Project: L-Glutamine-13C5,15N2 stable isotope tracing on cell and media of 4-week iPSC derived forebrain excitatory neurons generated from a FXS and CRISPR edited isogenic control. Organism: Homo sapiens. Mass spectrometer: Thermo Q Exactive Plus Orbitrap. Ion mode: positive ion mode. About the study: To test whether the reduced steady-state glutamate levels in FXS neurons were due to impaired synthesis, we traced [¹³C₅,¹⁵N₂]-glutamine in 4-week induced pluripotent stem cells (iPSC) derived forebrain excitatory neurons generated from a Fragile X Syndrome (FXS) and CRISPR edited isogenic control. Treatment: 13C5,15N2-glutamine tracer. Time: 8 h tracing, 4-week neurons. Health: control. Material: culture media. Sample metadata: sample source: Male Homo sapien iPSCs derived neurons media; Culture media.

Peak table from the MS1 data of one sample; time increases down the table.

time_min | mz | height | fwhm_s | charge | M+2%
0.41 | 151.112 | 3.9e4 | 23 | - | -
0.43 | 131.118 | 8.4e5 | 72 | - | -
0.43 | 124.087 | 8.1e5 | 79 | - | -
0.43 | 122.072 | 7.8e5 | 108 | - | -
0.43 | 85.077 | 3.3e5 | 101 | - | -
0.43 | 149.082 | 3.0e5 | 78 | - | -
0.43 | 100.051 | 2.5e5 | 114 | - | -
0.43 | 148.087 | 2.4e5 | 56 | - | -
0.43 | 130.154 | 1.8e5 | 20 | - | -
0.43 | 120.102 | 1.3e5 | 90 | - | -
0.43 | 81.070 | 4.8e4 | 98 | - | -
0.43 | 96.064 | 4.6e4 | 97 | - | -
0.43 | 160.087 | 3.9e4 | 26 | - | -
0.43 | 222.149 | 3.7e4 | 38 | - | -
0.43 | 214.180 | 3.7e4 | 16 | - | -
0.43 | 144.113 | 3.7e4 | 19 | - | -
0.43 | 196.097 | 3.3e4 | 12 | - | -
0.46 | 130.155 | 1.2e5 | 22 | - | -
0.46 | 274.910 | 6.0e4 | 88 | - | -
0.46 | 123.081 | 4.3e4 | 27 | - | -
0.46 | 162.066 | 3.7e4 | 16 | - | -
0.46 | 123.117 | 3.6e4 | 36 | - | -
0.48 | 138.103 | 1.9e5 | 58 | - | -
0.48 | 219.124 | 4.6e4 | 36 | - | -
0.48 | 182.129 | 3.5e4 | 32 | - | -
0.51 | 140.038 | 4.2e4 | 16 | - | -
0.51 | 106.066 | 3.8e4 | 16 | - | -
0.51 | 130.149 | 3.8e4 | 13 | - | -
0.51 | 192.077 | 3.5e4 | 9 | - | -
0.53 | 141.085 | 4.4e4 | 22 | - | -
0.53 | 252.159 | 3.7e4 | 10 | - | -
0.53 | 214.216 | 3.6e4 | 7 | - | -
0.55 | 100.113 | 8.6e5 | 9 | - | -
0.55 | 125.082 | 4.3e5 | 116 | - | -
0.55 | 209.190 | 4.6e4 | 16 | - | -
0.55 | 332.279 | 4.1e4 | 26 | - | -
0.55 | 191.129 | 3.9e4 | 19 | - | -
0.58 | 99.056 | 5.0e5 | 123 | - | -
0.58 | 136.087 | 4.9e5 | 91 | - | -
0.58 | 108.056 | 1.7e5 | 53 | - | -
0.60 | 156.991 | 4.4e4 | 77 | - | -
0.60 | 112.095 | 4.0e4 | 43 | - | -
0.63 | 100.113 | 8.5e5 | 17 | - | -
0.63 | 848.768 | 4.6e4 | 52 | - | -
0.63 | 167.107 | 4.1e4 | 46 | - | -
0.63 | 161.071 | 3.7e4 | 9 | - | -
0.63 | 196.133 | 3.6e4 | 43 | - | -
0.63 | 236.073 | 3.0e4 | 13 | - | -
0.65 | 850.783 | 4.3e4 | 61 | - | -
0.65 | 311.269 | 3.5e4 | 26 | - | -
0.70 | 213.233 | 6.5e4 | 33 | - | -
0.70 | 123.075 | 6.1e4 | 45 | - | -
0.70 | 182.118 | 5.2e4 | 77 | - | -
0.70 | 126.078 | 4.9e4 | 82 | - | -
0.70 | 237.164 | 4.6e4 | 67 | - | -
0.70 | 204.088 | 4.5e4 | 13 | - | -
0.70 | 105.070 | 4.1e4 | 65 | - | -
0.70 | 156.042 | 3.7e4 | 29 | - | -
0.70 | 164.101 | 2.9e4 | 10 | - | -
0.72 | 74.080 | 5.9e4 | 81 | - | -
0.72 | 89.060 | 4.7e4 | 25 | - | -
0.72 | 178.036 | 4.3e4 | 95 | - | -
0.75 | 337.296 | 6.2e4 | 40 | - | -
0.75 | 290.269 | 4.1e4 | 93 | - | -
0.75 | 328.296 | 4.0e4 | 26 | - | -
0.75 | 136.048 | 3.9e4 | 61 | - | -
0.75 | 232.170 | 3.7e4 | 52 | - | -
0.77 | 200.128 | 4.5e4 | 77 | - | -
0.77 | 214.217 | 4.1e4 | 64 | - | -
0.77 | 270.315 | 3.5e4 | 41 | - | -
0.79 | 256.059 | 3.3e4 | 12 | - | -
0.84 | 254.175 | 3.6e4 | 52 | - | -
0.84 | 262.144 | 3.4e4 | 13 | - | -
0.84 | 151.112 | 3.2e4 | 17 | - | -
0.84 | 267.195 | 3.0e4 | 54 | - | -
0.87 | 192.077 | 3.7e4 | 19 | - | -
0.87 | 175.090 | 3.5e4 | 10 | - | -
0.87 | 194.154 | 3.3e4 | 13 | - | -
0.89 | 206.154 | 5.0e4 | 33 | - | -
0.89 | 211.144 | 4.5e4 | 32 | - | -
0.89 | 117.091 | 4.3e4 | 54 | - | -
0.89 | 551.631 | 3.7e4 | 35 | - | -
0.89 | 224.165 | 3.4e4 | 20 | - | -
0.89 | 209.128 | 3.1e4 | 10 | - | -
0.91 | 135.055 | 3.5e4 | 10 | - | -
0.91 | 252.159 | 3.0e4 | 17 | - | -
0.94 | 171.138 | 3.6e4 | 23 | - | -
0.94 | 83.050 | 3.5e4 | 70 | - | -
0.94 | 200.093 | 2.9e4 | 19 | - | -
0.96 | 123.081 | 4.1e4 | 57 | - | -
0.96 | 876.799 | 3.9e4 | 54 | - | -
0.96 | 164.107 | 3.4e4 | 19 | - | -
0.99 | 353.207 | 4.9e4 | 87 | - | -
0.99 | 225.196 | 4.4e4 | 29 | - | -
0.99 | 178.086 | 3.7e4 | 54 | - | -
0.99 | 314.269 | 3.3e4 | 19 | - | -
1.01 | 237.196 | 8.9e5 | 59 | - | -
1.04 | 210.197 | 5.9e4 | 75 | - | -
1.04 | 280.163 | 4.3e4 | 43 | - | -
1.04 | 105.034 | 4.3e4 | 28 | - | -
1.04 | 133.097 | 3.3e4 | 17 | - | -
1.04 | 708.511 | 3.2e4 | 25 | - | -
1.04 | 200.165 | 3.2e4 | 30 | - | -
1.04 | 226.123 | 3.0e4 | 9 | - | -
1.04 | 170.129 | 2.8e4 | 9 | - | -
1.06 | 159.100 | 4.3e4 | 41 | - | -
1.06 | 772.273 | 3.8e4 | 26 | - | -
1.06 | 107.086 | 3.4e4 | 26 | - | -
1.06 | 125.060 | 3.3e4 | 10 | - | -
1.06 | 186.185 | 3.0e4 | 19 | - | -
1.06 | 184.097 | 3.0e4 | 23 | - | -
1.08 | 238.199 | 1.4e5 | 67 | - | -
1.08 | 211.108 | 3.6e4 | 17 | - | -
1.08 | 195.138 | 3.4e4 | 10 | - | -
1.08 | 95.025 | 3.2e4 | 48 | - | -
1.11 | 140.082 | 7.5e5 | 113 | - | -
1.11 | 101.071 | 6.1e5 | 84 | - | -
1.11 | 137.082 | 5.5e5 | 110 | - | -
1.11 | 102.067 | 3.4e5 | 6 | - | -
1.11 | 117.066 | 3.2e5 | 6 | - | -
1.11 | 75.056 | 3.1e5 | 6 | - | -
1.11 | 155.093 | 2.5e5 | 6 | - | -
1.11 | 179.093 | 2.4e5 | 77 | - | -
1.11 | 141.077 | 2.3e5 | 6 | - | -
1.11 | 167.093 | 2.3e5 | 84 | - | -
1.11 | 84.056 | 2.2e5 | 68 | - | -
1.11 | 170.093 | 2.2e5 | 6 | - | -
1.11 | 145.097 | 1.7e5 | 113 | - | -
1.11 | 144.077 | 1.6e5 | 7 | - | -
1.11 | 165.077 | 1.6e5 | 23 | - | -
1.11 | 193.109 | 1.4e5 | 95 | - | -
1.11 | 183.088 | 1.4e5 | 12 | - | -
1.11 | 169.109 | 1.3e5 | 7 | - | -
1.11 | 197.104 | 1.3e5 | 12 | - | -
1.11 | 142.098 | 1.2e5 | 9 | - | -
1.11 | 194.104 | 1.2e5 | 7 | - | -
1.11 | 101.035 | 1.0e5 | 106 | - | -
1.11 | 88.051 | 9.8e4 | 6 | - | -
1.11 | 154.990 | 9.7e4 | 13 | - | -
1.11 | 158.093 | 9.6e4 | 12 | - | -
1.11 | 124.051 | 9.0e4 | 9 | - | -
1.11 | 180.077 | 5.9e4 | 19 | - | -
1.11 | 192.088 | 5.7e4 | 16 | - | -
1.11 | 111.075 | 5.5e4 | 46 | - | -
1.11 | 146.118 | 4.9e4 | 80 | - | -
1.11 | 154.073 | 4.8e4 | 16 | - | -
1.11 | 123.075 | 4.3e4 | 45 | - | -
1.11 | 187.144 | 4.0e4 | 32 | - | -
1.11 | 150.027 | 3.8e4 | 7 | - | -
1.11 | 179.082 | 3.6e4 | 33 | - | -
1.11 | 98.985 | 3.5e4 | 45 | - | -
1.13 | 105.074 | 3.4e4 | 32 | - | -
1.13 | 392.287 | 3.1e4 | 23 | - | -
1.13 | 198.185 | 2.9e4 | 16 | - | -
1.16 | 140.038 | 3.3e4 | 39 | - | -
1.16 | 103.132 | 2.8e4 | 10 | - | -
1.18 | 180.138 | 5.2e4 | 81 | - | -
1.18 | 183.113 | 4.2e4 | 45 | - | -
1.18 | 209.165 | 4.2e4 | 57 | - | -
1.18 | 174.113 | 4.0e4 | 61 | - | -
1.18 | 297.242 | 3.8e4 | 19 | - | -
1.18 | 206.025 | 3.7e4 | 17 | - | -
1.20 | 199.217 | 1.9e5 | 30 | - | -
1.20 | 173.165 | 3.7e4 | 7 | - | -
1.20 | 119.061 | 3.5e4 | 19 | - | -
1.23 | 252.159 | 3.0e4 | 23 | - | -
1.25 | 339.312 | 1.6e5 | 70 | - | -
1.25 | 182.191 | 1.0e5 | 41 | - | -
1.25 | 239.128 | 4.6e4 | 62 | - | -
1.25 | 251.200 | 4.0e4 | 9 | - | -
1.25 | 772.273 | 3.4e4 | 19 | - | -
1.25 | 328.296 | 3.3e4 | 7 | - | -
1.25 | 214.253 | 3.1e4 | 33 | - | -
1.28 | 112.087 | 8.5e5 | 19 | - | -
1.28 | 129.139 | 4.5e4 | 65 | - | -
1.28 | 172.112 | 4.3e4 | 59 | - | -
1.28 | 133.076 | 3.9e4 | 36 | - | -
1.28 | 250.892 | 3.9e4 | 65 | - | -
1.28 | 156.113 | 3.5e4 | 22 | - | -
1.28 | 187.144 | 3.4e4 | 26 | - | -
1.28 | 136.112 | 3.2e4 | 10 | - | -
1.30 | 150.027 | 3.7e4 | 6 | - | -
1.30 | 551.632 | 3.2e4 | 16 | - | -
1.30 | 142.948 | 2.8e4 | 29 | - | -
1.30 | 184.920 | 2.6e4 | 25 | - | -
1.33 | 233.078 | 3.9e4 | 20 | - | -
1.33 | 846.291 | 3.7e4 | 52 | - | -
1.33 | 89.060 | 3.6e4 | 14 | - | -
1.33 | 164.930 | 3.3e4 | 25 | - | -
1.35 | 252.025 | 4.6e4 | 70 | - | -
1.37 | 314.269 | 3.5e4 | 19 | - | -
1.37 | 167.090 | 2.6e4 | 17 | - | -
1.40 | 212.128 | 3.6e4 | 26 | - | -
1.40 | 141.085 | 3.3e4 | 17 | - | -
1.40 | 176.082 | 3.1e4 | 33 | - | -
1.40 | 162.066 | 2.7e4 | 9 | - | -
1.42 | 105.045 | 1.3e5 | 38 | - | -
1.42 | 173.129 | 3.9e4 | 33 | - | -
1.42 | 708.511 | 3.7e4 | 14 | - | -
1.42 | 171.138 | 3.5e4 | 30 | - | -
